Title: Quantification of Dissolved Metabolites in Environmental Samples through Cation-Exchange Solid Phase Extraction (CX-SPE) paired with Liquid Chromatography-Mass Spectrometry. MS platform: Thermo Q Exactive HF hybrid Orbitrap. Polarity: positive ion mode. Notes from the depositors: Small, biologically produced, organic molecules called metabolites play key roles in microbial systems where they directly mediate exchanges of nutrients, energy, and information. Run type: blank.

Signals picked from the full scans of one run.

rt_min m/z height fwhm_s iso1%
14.32 204.913 7.1e4 43 -
14.32 270.885 3.5e4 46 -
14.32 310.877 2.0e4 45 -
14.33 376.008 1.8e4 48 -
14.40 286.957 5.6e4 22 -
14.40 374.911 5.0e4 8 -
14.40 388.896 3.8e4 7 -
14.40 480.035 2.5e4 8 -
14.40 414.930 2.0e4 12 -
14.40 324.914 1.8e4 20 -
14.42 308.939 1.3e5 9 9
14.42 309.973 7.0e4 22 -
14.42 284.921 4.4e4 11 -
14.42 326.905 3.0e4 6 -
14.42 352.929 2.3e4 10 -
14.42 514.905 2.1e4 7 -
14.42 176.140 2.0e4 632 -
14.42 306.921 1.9e4 21 -
14.43 492.923 6.4e4 17 -
14.43 304.924 4.3e4 9 -
14.43 449.338 3.8e4 449 -
14.43 364.935 2.6e4 9 -
14.45 458.053 1.2e5 21 -
14.45 247.968 8.6e4 20 -
14.45 682.029 7.2e4 17 26
14.45 303.965 2.0e4 14 -
14.45 660.046 1.9e4 14 -
14.45 528.900 1.8e4 15 -
14.46 105.045 6.5e4 37 -
14.46 554.923 3.4e4 16 -
14.46 214.984 2.9e4 125 -
14.46 186.953 2.4e4 139 -
14.46 209.013 2.3e4 153 -
14.46 214.960 2.2e4 13 -
14.46 120.066 2.1e4 22 -
14.46 399.347 1.6e4 5 -
14.48 194.998 2.5e4 134 -
14.48 445.006 2.2e4 13 -
14.48 141.102 1.8e4 10 -
14.50 207.018 5.4e4 168 -
14.50 193.002 5.1e4 161 -
14.50 105.043 3.1e4 14 -
14.50 397.398 2.7e4 47 -
14.50 710.890 2.5e4 12 -
14.50 459.056 2.3e4 11 -
14.50 602.881 1.8e4 16 -
14.50 98.985 1.8e4 72 -
14.51 262.939 1.1e5 17 -
14.51 461.030 8.6e4 12 -
14.51 456.074 5.1e4 11 -
14.51 266.010 4.7e4 13 -
14.51 61.068 4.6e4 452 -
14.51 329.018 2.5e4 13 -
14.51 270.041 1.8e4 13 -
14.51 492.324 1.7e4 153 -
14.51 229.199 1.7e4 66 -
14.51 275.278 1.6e4 51 -
14.53 694.917 1.6e5 14 30
14.53 444.003 1.6e5 12 -
14.53 486.915 9.8e4 14 19
14.53 237.054 6.7e4 11 -
14.53 439.048 5.7e4 12 -
14.53 248.961 5.6e4 19 -
14.53 220.028 4.1e4 13 -
14.53 343.296 3.2e4 24 -
14.53 579.154 2.4e4 7 -
14.53 290.073 2.4e4 10 -
14.53 494.017 2.3e4 13 -
14.53 542.914 2.1e4 20 -
14.53 481.959 2.0e4 11 -
14.53 677.073 1.9e4 13 -
14.53 536.166 1.6e4 34 -
14.54 464.933 2.1e4 11 -
14.54 306.112 2.0e4 9 -
14.54 242.010 2.0e4 11 -
14.54 118.069 1.7e4 14 -
14.59 224.983 2.9e4 13 -
14.59 200.968 2.3e4 156 -
14.59 467.981 2.1e4 13 -
14.59 248.969 1.7e4 14 -
14.61 222.950 2.4e4 34 -
14.61 814.865 2.3e4 13 -
14.61 169.002 1.7e4 8 -
14.62 590.890 5.8e4 19 -
14.62 582.918 3.7e4 8 -
14.62 394.234 2.2e4 13 -
14.62 149.060 1.7e4 165 -
14.64 366.914 1.7e5 22 9
14.64 358.942 8.4e4 9 -
14.64 578.002 2.3e4 23 -
14.64 604.900 2.2e4 7 -
14.64 344.932 2.1e4 18 -
14.64 524.904 2.1e4 21 -
14.64 352.929 2.0e4 7 -
14.64 382.888 2.0e4 22 -
14.64 361.959 1.6e4 12 -
14.64 172.976 1.6e4 66 -
14.64 197.040 1.6e4 7 -
14.66 612.872 2.2e4 7 -
14.67 380.924 6.3e4 8 -
14.67 388.896 5.5e4 10 -
14.69 289.049 2.1e4 9 -
14.71 102.067 5.5e4 5 -
14.71 130.098 4.5e4 5 -
14.71 114.103 4.1e4 5 -
14.71 212.033 4.0e4 16 -
14.71 115.964 3.9e4 8 -
14.71 80.948 2.9e4 14 -
14.71 100.051 2.2e4 11 -
14.71 74.080 2.1e4 40 -
14.71 486.863 2.1e4 14 -
14.71 145.097 2.0e4 65 -
14.71 170.093 1.8e4 10 -
14.71 181.011 1.7e4 12 -
14.71 139.098 1.6e4 23 -
14.73 134.967 1.0e5 11 -
14.73 168.946 7.4e4 13 -
14.73 234.918 6.4e4 13 -
14.73 262.913 2.9e4 10 -
14.73 230.917 2.7e4 12 -
14.73 256.059 2.3e4 15 -
14.73 400.888 2.1e4 11 -
14.73 368.037 2.1e4 8 -
14.73 500.873 1.7e4 6 -
14.73 302.905 1.7e4 9 -
14.74 156.949 1.5e5 11 -
14.74 144.928 9.3e4 14 -
14.74 196.941 7.1e4 10 -
14.74 346.054 4.1e4 10 -
14.74 274.911 2.8e4 10 -
14.74 268.926 2.5e4 7 -
14.74 164.930 2.0e4 8 -
14.74 142.948 1.9e4 14 -
14.76 310.877 2.6e4 9 -
14.76 276.962 2.3e4 17 -
14.76 338.872 2.0e4 7 -
14.76 245.079 1.7e4 17 -
14.76 466.004 1.7e4 8 -
14.76 172.923 1.6e4 9 -
14.76 278.903 1.6e4 9 -
14.78 298.880 4.9e4 9 -
14.78 262.960 3.3e4 10 -
14.81 276.898 7.9e4 10 -
14.81 180.895 6.7e4 11 -
14.81 303.986 1.7e4 6 -
14.82 204.913 1.5e5 11 -
14.82 270.885 4.9e4 12 -
14.82 376.008 2.4e4 12 -
14.82 322.826 1.6e4 8 -
14.84 354.027 1.3e5 15 10
14.84 306.852 9.4e4 9 -
14.84 166.916 3.2e4 13 -
14.84 396.847 3.1e4 8 -
14.84 382.909 2.6e4 9 -
14.84 346.844 2.3e4 7 -
14.84 426.802 2.2e4 6 -
14.84 495.958 1.9e4 6 -
14.84 106.066 1.6e4 7 -
14.84 97.051 1.6e4 21 -
14.86 524.769 3.8e4 7 -
14.86 112.062 2.9e4 16 -
14.86 300.844 2.4e4 9 -
14.86 220.887 2.0e4 10 -
14.86 325.897 1.8e4 6 -
14.86 286.866 1.6e4 7 -
14.88 473.976 8.8e4 8 -
14.88 404.819 8.4e4 8 -
14.88 207.109 8.1e4 11 -
14.88 593.925 3.6e4 7 -
14.88 180.982 2.0e4 136 -
14.89 502.787 9.4e4 6 -
14.89 278.862 7.6e4 10 -
14.89 340.865 6.7e4 27 -
14.89 398.811 5.2e4 7 -
14.89 617.781 4.6e4 5 -
14.89 384.832 4.5e4 7 -
14.89 296.045 4.0e4 26 -
14.89 622.736 3.7e4 6 -
14.89 451.994 1.8e4 6 -
14.89 713.875 1.8e4 4 -
14.91 140.986 1.2e5 53 -
14.91 304.899 6.6e4 8 -
14.91 377.882 6.2e4 7 -
14.91 144.934 3.7e4 34 -
14.91 424.848 3.1e4 7 -
14.91 167.997 2.0e4 36 -
14.93 184.949 1.3e5 11 -
14.93 138.969 1.6e4 131 -
14.94 265.004 7.7e4 17 -
14.94 372.926 6.9e4 15 -
14.94 548.014 4.3e4 15 26
14.94 722.864 3.3e4 15 -
14.94 225.976 1.8e4 8 -
14.96 178.986 4.4e4 141 -
14.96 832.902 2.5e4 10 -
14.96 827.947 2.5e4 9 -
14.96 175.038 2.1e4 9 -
14.96 293.098 1.8e4 14 -
14.97 223.977 2.3e4 31 -
14.97 139.979 1.9e4 11 -
